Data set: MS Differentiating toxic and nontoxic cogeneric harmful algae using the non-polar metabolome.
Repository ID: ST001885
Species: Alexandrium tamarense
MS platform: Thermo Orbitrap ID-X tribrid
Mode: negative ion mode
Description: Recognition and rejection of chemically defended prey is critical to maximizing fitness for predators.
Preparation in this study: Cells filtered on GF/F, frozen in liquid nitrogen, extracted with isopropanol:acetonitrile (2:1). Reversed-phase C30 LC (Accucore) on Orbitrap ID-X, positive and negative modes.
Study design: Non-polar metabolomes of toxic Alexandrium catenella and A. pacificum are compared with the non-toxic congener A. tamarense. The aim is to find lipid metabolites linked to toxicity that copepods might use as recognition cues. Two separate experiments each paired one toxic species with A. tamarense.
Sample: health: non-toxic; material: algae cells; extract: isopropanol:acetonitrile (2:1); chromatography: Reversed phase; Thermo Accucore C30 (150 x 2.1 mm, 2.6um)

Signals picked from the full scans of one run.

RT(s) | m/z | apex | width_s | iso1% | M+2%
3 | 336.859 | 3.3e5 | 5 | 8 | -
3 | 326.830 | 1.7e5 | 5 | - | -
8 | 201.802 | 6.0e5 | 2 | - | -
8 | 215.869 | 4.8e5 | 3 | 2 | 63
8 | 341.913 | 4.5e5 | 3 | - | -
8 | 339.916 | 4.3e5 | 3 | - | -
8 | 257.820 | 3.9e5 | 3 | - | -
8 | 209.834 | 3.9e5 | 3 | - | -
8 | 193.816 | 2.6e5 | 2 | - | -
8 | 349.944 | 2.2e5 | 4 | 5 | 64
8 | 158.978 | 1.8e5 | 3 | - | -
8 | 259.817 | 1.6e5 | 3 | - | -
8 | 157.863 | 1.5e5 | 3 | - | -
8 | 343.910 | 1.4e5 | 3 | - | -
8 | 299.866 | 1.3e5 | 3 | - | -
8 | 297.869 | 1.2e5 | 3 | - | -
9 | 255.823 | 3.7e5 | 3 | - | -
9 | 219.846 | 2.6e5 | 4 | - | -
20 | 162.839 | 6.8e5 | 2 | - | -
20 | 160.842 | 6.4e5 | 2 | - | -
20 | 197.808 | 4.6e5 | 2 | - | -
20 | 195.811 | 3.6e5 | 2 | - | -
20 | 257.820 | 2.5e5 | 2 | - | -
20 | 199.805 | 2.3e5 | 2 | - | -
20 | 170.833 | 2.3e5 | 34 | - | -
20 | 164.836 | 2.2e5 | 2 | - | -
20 | 168.836 | 1.5e5 | 34 | - | -
20 | 172.830 | 1.3e5 | 37 | 14 | 39
32 | 174.956 | 1.9e5 | 12 | - | -
41 | 257.820 | 7.3e5 | 2 | - | -
41 | 255.823 | 6.8e5 | 2 | - | -
41 | 209.834 | 2.9e5 | 2 | - | -
41 | 219.846 | 2.5e5 | 2 | - | -
41 | 299.866 | 2.4e5 | 2 | - | -
41 | 297.869 | 2.2e5 | 2 | - | -
41 | 163.897 | 1.6e5 | 5 | - | -
42 | 157.863 | 2.2e5 | 2 | - | -
42 | 231.885 | 1.5e5 | 2 | - | -
42 | 320.888 | 1.3e5 | 2 | - | -
42 | 204.792 | 1.3e5 | 2 | - | -
42 | 330.917 | 4.5e5 | 3 | - | -
42 | 168.038 | 1.5e5 | 3 | - | -
43 | 723.503 | 3.0e5 | 3 | - | -
43 | 275.958 | 2.1e5 | 9 | - | -
43 | 294.039 | 1.4e5 | 6 | - | -
43 | 228.964 | 1.3e5 | 7 | - | -
43 | 294.953 | 3.5e5 | 7 | 18 | -
43 | 388.876 | 2.5e5 | 6 | - | -
43 | 233.928 | 1.9e5 | 6 | - | -
43 | 342.943 | 1.8e5 | 8 | - | -
43 | 211.958 | 1.7e5 | 6 | - | -
43 | 310.070 | 1.4e5 | 6 | - | -
44 | 480.863 | 6.0e5 | 5 | 42 | -
44 | 388.937 | 5.5e5 | 11 | - | -
44 | 155.911 | 4.5e5 | 7 | 17 | -
44 | 446.896 | 4.3e5 | 6 | 30 | 29
44 | 475.159 | 4.1e5 | 6 | - | -
44 | 216.981 | 2.2e5 | 7 | - | -
44 | 715.471 | 1.9e5 | 7 | - | -
44 | 289.949 | 1.6e5 | 5 | - | -
44 | 502.858 | 1.6e5 | 5 | - | -
44 | 516.084 | 1.5e5 | 7 | - | -
44 | 201.951 | 1.5e5 | 4 | - | -
44 | 334.912 | 1.3e5 | 4 | - | -
44 | 340.946 | 7.0e5 | 7 | - | -
44 | 266.925 | 6.4e5 | 7 | 12 | 11
44 | 444.898 | 5.6e5 | 6 | - | -
44 | 492.889 | 4.9e5 | 6 | - | -
44 | 248.865 | 4.2e5 | 4 | - | -
44 | 208.906 | 3.7e5 | 6 | - | -
44 | 491.892 | 3.2e5 | 6 | - | -
44 | 408.934 | 2.6e5 | 6 | 24 | 33
44 | 504.855 | 2.0e5 | 4 | 28 | -
44 | 400.902 | 1.9e5 | 6 | - | -
44 | 586.810 | 1.7e5 | 5 | - | -
44 | 588.808 | 1.7e5 | 4 | - | -
44 | 274.896 | 1.6e5 | 5 | - | -
44 | 456.925 | 1.6e5 | 8 | - | -
44 | 378.847 | 1.5e5 | 5 | - | -
44 | 484.797 | 1.2e5 | 3 | - | -
44 | 585.814 | 1.2e5 | 4 | - | -
44 | 226.997 | 1.2e5 | 6 | - | -
45 | 310.860 | 6.4e5 | 5 | 22 | 101
45 | 490.892 | 5.6e5 | 7 | - | -
45 | 370.876 | 5.5e5 | 6 | 29 | 25
45 | 284.925 | 4.5e5 | 6 | 17 | 46
45 | 434.869 | 4.2e5 | 4 | 34 | 86
45 | 215.033 | 3.5e5 | 7 | - | -
45 | 356.852 | 2.9e5 | 5 | - | -
45 | 281.918 | 2.8e5 | 6 | - | -
45 | 558.878 | 2.5e5 | 5 | - | -
45 | 462.802 | 2.1e5 | 4 | - | -
45 | 380.844 | 2.1e5 | 4 | - | -
45 | 238.836 | 2.0e5 | 4 | - | -
45 | 359.850 | 2.0e5 | 4 | - | -
45 | 280.921 | 1.8e5 | 5 | - | -
45 | 298.849 | 1.8e5 | 4 | - | -
45 | 501.921 | 1.8e5 | 7 | - | -
45 | 438.864 | 1.8e5 | 4 | - | -
45 | 596.839 | 1.7e5 | 6 | 54 | 54
45 | 173.436 | 1.7e5 | 4 | - | -
45 | 318.888 | 1.5e5 | 5 | - | -
45 | 224.907 | 1.5e5 | 4 | - | -
45 | 426.838 | 1.5e5 | 4 | - | -
45 | 587.811 | 1.4e5 | 4 | - | -
45 | 165.940 | 1.4e5 | 6 | - | -
45 | 224.812 | 1.4e5 | 4 | - | -
45 | 346.824 | 1.3e5 | 4 | - | -
45 | 296.851 | 1.3e5 | 4 | - | -
46 | 482.860 | 6.5e5 | 5 | 43 | 47
46 | 206.908 | 5.9e5 | 6 | - | -
46 | 279.921 | 5.5e5 | 6 | - | -
46 | 358.850 | 4.8e5 | 4 | - | -
46 | 472.831 | 4.6e5 | 5 | 42 | 74
46 | 470.834 | 3.8e5 | 4 | 42 | -
46 | 454.927 | 3.1e5 | 8 | - | -
46 | 314.854 | 3.0e5 | 5 | 34 | 33
46 | 360.847 | 2.5e5 | 4 | 30 | 42
46 | 324.883 | 2.4e5 | 6 | - | -
46 | 326.920 | 2.3e5 | 5 | - | -
46 | 512.886 | 2.2e5 | 5 | 36 | 48
46 | 217.938 | 2.1e5 | 5 | - | -
46 | 348.821 | 2.1e5 | 5 | 38 | 75
46 | 550.848 | 2.0e5 | 4 | - | -
46 | 269.892 | 1.9e5 | 4 | - | -
46 | 302.828 | 1.8e5 | 4 | - | -
46 | 464.799 | 1.7e5 | 4 | - | -
46 | 266.865 | 1.7e5 | 3 | - | -
46 | 560.875 | 1.6e5 | 6 | 40 | -
46 | 288.820 | 1.6e5 | 4 | - | -
46 | 163.002 | 1.6e5 | 5 | - | -
46 | 214.937 | 1.5e5 | 4 | - | -
46 | 264.868 | 1.5e5 | 4 | - | -
46 | 316.891 | 1.5e5 | 4 | - | -
46 | 276.893 | 1.4e5 | 4 | - | -
46 | 357.853 | 1.4e5 | 5 | - | -
46 | 150.947 | 1.4e5 | 5 | - | -
46 | 424.840 | 1.3e5 | 4 | - | -
46 | 594.842 | 1.3e5 | 5 | - | -
46 | 271.889 | 1.3e5 | 5 | - | -
46 | 460.805 | 1.2e5 | 4 | - | -
46 | 297.871 | 1.2e5 | 4 | - | -
46 | 152.944 | 1.2e5 | 6 | - | -
46 | 207.949 | 7.3e5 | 7 | - | -
46 | 257.897 | 4.7e5 | 5 | - | -
46 | 398.905 | 4.2e5 | 6 | 25 | -
46 | 380.905 | 3.3e5 | 6 | - | -
46 | 222.969 | 3.3e5 | 6 | - | -
46 | 390.873 | 2.4e5 | 5 | - | -
46 | 493.890 | 2.1e5 | 6 | - | -
46 | 494.886 | 2.1e5 | 5 | - | -
46 | 210.951 | 1.6e5 | 6 | - | -
46 | 449.082 | 1.6e5 | 7 | - | -
46 | 290.957 | 1.5e5 | 5 | - | -
46 | 403.089 | 1.5e5 | 5 | - | -
46 | 584.813 | 1.4e5 | 4 | - | -
46 | 227.967 | 1.4e5 | 6 | - | -
46 | 328.917 | 1.4e5 | 5 | - | -
46 | 304.826 | 1.3e5 | 4 | - | -
46 | 336.949 | 1.2e5 | 6 | - | -
46 | 217.030 | 1.2e5 | 6 | - | -
46 | 226.809 | 1.2e5 | 3 | - | -
46 | 295.874 | 1.2e5 | 4 | - | -
46 | 548.851 | 1.2e5 | 4 | - | -
46 | 220.932 | 1.2e5 | 4 | - | -
47 | 387.940 | 5.6e5 | 9 | - | -
47 | 243.099 | 3.8e5 | 13 | - | -
47 | 157.908 | 2.9e5 | 7 | - | -
47 | 232.998 | 2.4e5 | 9 | - | -
47 | 212.940 | 2.2e5 | 6 | - | -
47 | 182.930 | 2.1e5 | 6 | - | -
47 | 445.899 | 2.1e5 | 6 | - | -
47 | 341.947 | 1.7e5 | 6 | - | -
47 | 540.819 | 1.4e5 | 4 | - | -
47 | 362.940 | 2.3e5 | 10 | - | -
47 | 161.944 | 2.2e5 | 9 | - | -
47 | 266.044 | 2.2e5 | 6 | - | -
47 | 258.062 | 1.9e5 | 12 | - | -
47 | 326.065 | 1.8e5 | 7 | - | -
48 | 713.474 | 5.4e5 | 11 | 40 | -
48 | 283.130 | 5.3e5 | 13 | - | -
48 | 209.944 | 2.8e5 | 5 | - | -
48 | 321.038 | 2.0e5 | 7 | - | -
48 | 276.954 | 1.5e5 | 7 | - | -
48 | 321.111 | 5.8e5 | 4 | - | -
48 | 226.979 | 5.5e5 | 7 | - | -
48 | 349.106 | 5.0e5 | 7 | - | -
48 | 295.077 | 4.6e5 | 4 | - | -
48 | 401.107 | 4.5e5 | 4 | - | -
48 | 337.106 | 4.5e5 | 4 | - | -
48 | 296.078 | 3.7e5 | 4 | - | -
48 | 500.921 | 3.7e5 | 9 | - | -
48 | 323.090 | 3.6e5 | 6 | - | -
48 | 357.080 | 3.3e5 | 7 | - | -
48 | 295.095 | 2.9e5 | 3 | - | -
48 | 305.080 | 2.8e5 | 7 | - | -
48 | 367.116 | 2.7e5 | 7 | - | -
48 | 279.101 | 2.7e5 | 4 | - | -
48 | 327.120 | 2.5e5 | 10 | - | -
48 | 487.306 | 2.3e5 | 8 | - | -
48 | 459.149 | 2.2e5 | 6 | - | -
48 | 373.111 | 2.1e5 | 6 | - | -
48 | 502.918 | 2.0e5 | 8 | - | -
48 | 309.111 | 1.9e5 | 7 | - | -
48 | 264.052 | 1.9e5 | 4 | - | -
48 | 321.075 | 1.8e5 | 3 | - | -
48 | 411.161 | 1.8e5 | 6 | - | -
48 | 281.062 | 1.8e5 | 2 | - | -
48 | 269.044 | 1.7e5 | 2 | - | -
48 | 399.054 | 1.6e5 | 2 | - | -
48 | 325.087 | 1.4e5 | 2 | - | -
48 | 331.095 | 1.4e5 | 5 | - | -
48 | 344.060 | 1.4e5 | 4 | - | -
48 | 193.916 | 1.3e5 | 3 | - | -
48 | 337.087 | 1.2e5 | 2 | - | -
48 | 277.085 | 1.2e5 | 3 | - | -
49 | 349.142 | 6.8e5 | 4 | - | -
49 | 457.133 | 6.6e5 | 6 | - | -
49 | 393.132 | 6.6e5 | 6 | - | -
49 | 335.127 | 6.5e5 | 8 | - | -
49 | 409.164 | 6.3e5 | 7 | - | -
49 | 377.137 | 6.3e5 | 6 | 25 | 34
49 | 405.132 | 5.9e5 | 6 | - | -
49 | 379.116 | 5.7e5 | 8 | 30 | 46
49 | 239.093 | 5.7e5 | 8 | - | -
49 | 379.153 | 5.6e5 | 7 | - | -
49 | 391.153 | 5.4e5 | 8 | - | -
49 | 279.064 | 5.4e5 | 3 | - | -
49 | 427.122 | 5.0e5 | 6 | - | -
49 | 513.160 | 4.7e5 | 5 | - | -
49 | 451.211 | 4.6e5 | 8 | - | -
49 | 439.123 | 4.4e5 | 4 | - | -
49 | 375.121 | 4.4e5 | 6 | - | -
49 | 437.159 | 4.3e5 | 7 | - | -
49 | 443.117 | 4.2e5 | 5 | - | -
49 | 399.127 | 4.1e5 | 7 | - | -
49 | 453.138 | 3.9e5 | 6 | - | -
49 | 415.122 | 3.8e5 | 7 | - | -
49 | 469.133 | 3.8e5 | 7 | - | -
49 | 451.175 | 3.8e5 | 9 | - | -
49 | 423.143 | 3.8e5 | 8 | - | -
49 | 331.140 | 3.7e5 | 10 | - | -
49 | 413.106 | 3.7e5 | 5 | - | -
49 | 381.132 | 3.6e5 | 8 | - | -
49 | 353.137 | 3.6e5 | 6 | - | -
49 | 403.153 | 3.5e5 | 8 | - | -
49 | 365.101 | 3.5e5 | 4 | - | -
49 | 335.090 | 3.5e5 | 4 | - | -
49 | 333.111 | 3.4e5 | 6 | - | -
49 | 411.127 | 3.2e5 | 6 | - | -
49 | 383.096 | 3.2e5 | 6 | - | -
49 | 499.144 | 3.2e5 | 5 | - | -
49 | 361.106 | 3.1e5 | 8 | - | -
49 | 347.126 | 3.1e5 | 8 | - | -
49 | 391.116 | 3.1e5 | 4 | - | -
49 | 363.158 | 3.1e5 | 8 | - | -
49 | 421.127 | 3.1e5 | 7 | - | -
49 | 455.118 | 3.0e5 | 7 | - | -
49 | 395.148 | 2.9e5 | 8 | - | -
49 | 467.206 | 2.8e5 | 9 | - | -
49 | 479.170 | 2.7e5 | 7 | - | -
49 | 327.041 | 2.7e5 | 4 | - | -
49 | 395.129 | 2.7e5 | 4 | - | -
49 | 287.114 | 2.7e5 | 9 | - | -
49 | 295.119 | 2.6e5 | 9 | - | -
49 | 377.101 | 2.5e5 | 4 | - | -
49 | 405.057 | 2.5e5 | 4 | - | -
49 | 367.153 | 2.5e5 | 7 | - | -
49 | 399.091 | 2.4e5 | 3 | - | -
49 | 425.107 | 2.3e5 | 6 | - | -
49 | 381.150 | 2.3e5 | 3 | - | -
49 | 445.133 | 2.3e5 | 4 | - | -
49 | 347.090 | 2.3e5 | 6 | - | -
49 | 409.127 | 2.3e5 | 6 | - | -
49 | 447.143 | 2.2e5 | 7 | - | -
49 | 387.091 | 2.2e5 | 6 | - | -
49 | 323.108 | 2.1e5 | 3 | - | -
49 | 431.154 | 2.1e5 | 3 | - | -
49 | 501.195 | 2.0e5 | 3 | - | -
49 | 403.117 | 1.8e5 | 7 | - | -
49 | 315.108 | 1.8e5 | 3 | - | -
49 | 317.160 | 1.7e5 | 7 | - | -
49 | 451.138 | 1.5e5 | 2 | - | -
49 | 289.085 | 1.4e5 | 3 | - | -
49 | 329.038 | 1.4e5 | 3 | - | -
49 | 499.181 | 7.9e5 | 6 | 22 | -
49 | 325.129 | 5.7e5 | 8 | - | -
49 | 471.149 | 5.6e5 | 6 | - | -
49 | 435.179 | 5.5e5 | 8 | - | -
49 | 317.124 | 5.3e5 | 8 | - | -
49 | 463.175 | 5.0e5 | 7 | - | -
49 | 419.148 | 5.0e5 | 7 | 27 | 33
49 | 407.184 | 4.8e5 | 8 | - | -
49 | 457.170 | 4.0e5 | 7 | - | -
49 | 389.137 | 4.0e5 | 9 | - | -
49 | 501.160 | 3.8e5 | 7 | - | -
49 | 435.143 | 3.7e5 | 5 | - | -
49 | 515.176 | 3.7e5 | 6 | - | -
49 | 301.129 | 3.2e5 | 8 | - | -
49 | 493.185 | 3.0e5 | 9 | - | -
49 | 361.150 | 2.8e5 | 8 | - | -
49 | 351.139 | 2.6e5 | 6 | - | -
49 | 207.837 | 2.6e5 | 7 | - | -
49 | 299.114 | 2.5e5 | 9 | - | -
49 | 535.196 | 2.5e5 | 8 | - | -
49 | 433.127 | 2.4e5 | 3 | - | -
49 | 253.109 | 2.3e5 | 9 | - | -
49 | 425.159 | 2.2e5 | 4 | - | -
49 | 495.201 | 2.2e5 | 9 | - | -
49 | 509.217 | 2.1e5 | 9 | - | -
49 | 395.184 | 2.1e5 | 7 | - | -
49 | 495.149 | 2.1e5 | 4 | - | -
49 | 465.154 | 2.0e5 | 5 | - | -
49 | 411.091 | 2.0e5 | 4 | - | -
49 | 569.185 | 2.0e5 | 5 | - | -
49 | 429.102 | 1.9e5 | 5 | - | -
49 | 465.172 | 1.9e5 | 3 | - | -
49 | 381.168 | 1.9e5 | 6 | - | -
49 | 407.129 | 1.8e5 | 3 | - | -
49 | 291.101 | 1.8e5 | 8 | - | -
49 | 481.134 | 1.7e5 | 5 | - | -
49 | 441.102 | 1.7e5 | 2 | - | -
49 | 437.177 | 1.7e5 | 8 | - | -
49 | 485.128 | 1.6e5 | 4 | - | -
49 | 487.144 | 1.6e5 | 6 | - | -
49 | 409.181 | 1.5e5 | 8 | - | -
49 | 477.154 | 1.5e5 | 3 | - | -
49 | 445.170 | 1.4e5 | 3 | - | -
50 | 487.181 | 6.0e5 | 6 | - | -
50 | 471.186 | 5.5e5 | 7 | - | -
50 | 297.134 | 5.1e5 | 8 | - | -
50 | 541.192 | 5.0e5 | 5 | - | -
50 | 401.182 | 4.7e5 | 8 | - | -
50 | 283.119 | 4.7e5 | 8 | - | -
50 | 479.206 | 4.5e5 | 7 | - | -
50 | 497.165 | 4.4e5 | 6 | - | -
50 | 449.159 | 4.3e5 | 7 | - | -
50 | 357.155 | 3.9e5 | 8 | - | -
50 | 285.135 | 3.8e5 | 8 | - | -
50 | 529.192 | 3.7e5 | 8 | - | -
50 | 427.159 | 3.3e5 | 6 | - | -
50 | 457.208 | 3.1e5 | 9 | - | -
50 | 571.200 | 3.1e5 | 6 | - | -
50 | 485.202 | 3.1e5 | 9 | - | -
50 | 341.124 | 2.9e5 | 8 | - | -
50 | 425.143 | 2.9e5 | 6 | - | -
50 | 555.205 | 2.8e5 | 7 | - | -
50 | 461.159 | 2.6e5 | 8 | - | -
50 | 259.119 | 2.5e5 | 9 | - | -
50 | 429.177 | 2.5e5 | 8 | - | -
50 | 329.124 | 2.4e5 | 9 | - | -
50 | 205.840 | 2.4e5 | 8 | - | -
50 | 537.212 | 2.3e5 | 8 | - | -
50 | 525.160 | 2.2e5 | 5 | - | -
50 | 355.072 | 2.1e5 | 6 | - | -
50 | 585.216 | 2.1e5 | 4 | - | -
50 | 475.175 | 2.1e5 | 10 | - | -
50 | 323.127 | 2.1e5 | 3 | - | -
50 | 571.237 | 2.0e5 | 8 | - | -
50 | 417.132 | 2.0e5 | 8 | - | -
50 | 337.124 | 2.0e5 | 6 | - | -
50 | 465.227 | 1.7e5 | 12 | - | -
50 | 453.190 | 1.7e5 | 7 | - | -
50 | 555.169 | 1.6e5 | 4 | - | -
50 | 185.082 | 1.5e5 | 8 | - | -
50 | 543.171 | 1.5e5 | 4 | - | -
51 | 465.190 | 5.7e5 | 8 | - | -
51 | 483.149 | 5.2e5 | 7 | - | -
51 | 527.212 | 5.0e5 | 6 | - | -
51 | 477.190 | 4.7e5 | 8 | - | -
51 | 315.145 | 4.5e5 | 8 | - | -
51 | 513.197 | 4.4e5 | 6 | - | -
51 | 387.166 | 3.9e5 | 8 | - | -
51 | 417.177 | 3.8e5 | 8 | - | -
51 | 433.164 | 3.7e5 | 8 | - | -
51 | 383.171 | 3.5e5 | 8 | - | -
51 | 423.179 | 3.4e5 | 10 | - | -
51 | 557.221 | 3.2e5 | 7 | - | -
51 | 473.165 | 3.2e5 | 4 | - | -
51 | 511.181 | 3.2e5 | 7 | - | -
51 | 527.176 | 3.1e5 | 7 | - | -
51 | 369.155 | 2.9e5 | 9 | - | -
51 | 507.201 | 2.8e5 | 8 | - | -
51 | 481.170 | 2.8e5 | 7 | - | -
51 | 361.142 | 2.8e5 | 6 | - | -
51 | 679.375 | 2.7e5 | 8 | - | -
51 | 377.173 | 2.7e5 | 9 | - | -
51 | 539.176 | 2.5e5 | 4 | - | -
51 | 519.201 | 2.4e5 | 7 | - | -
51 | 557.185 | 2.4e5 | 5 | - | -
51 | 393.150 | 2.3e5 | 6 | - | -
51 | 403.161 | 2.1e5 | 7 | - | -
51 | 442.142 | 2.0e5 | 4 | - | -
51 | 337.142 | 2.0e5 | 6 | - | -
51 | 359.134 | 1.9e5 | 7 | - | -
51 | 491.170 | 1.9e5 | 7 | - | -
51 | 375.158 | 1.8e5 | 7 | - | -
51 | 563.226 | 1.7e5 | 3 | - | -
51 | 511.144 | 1.7e5 | 6 | - | -
51 | 367.140 | 1.6e5 | 6 | - | -
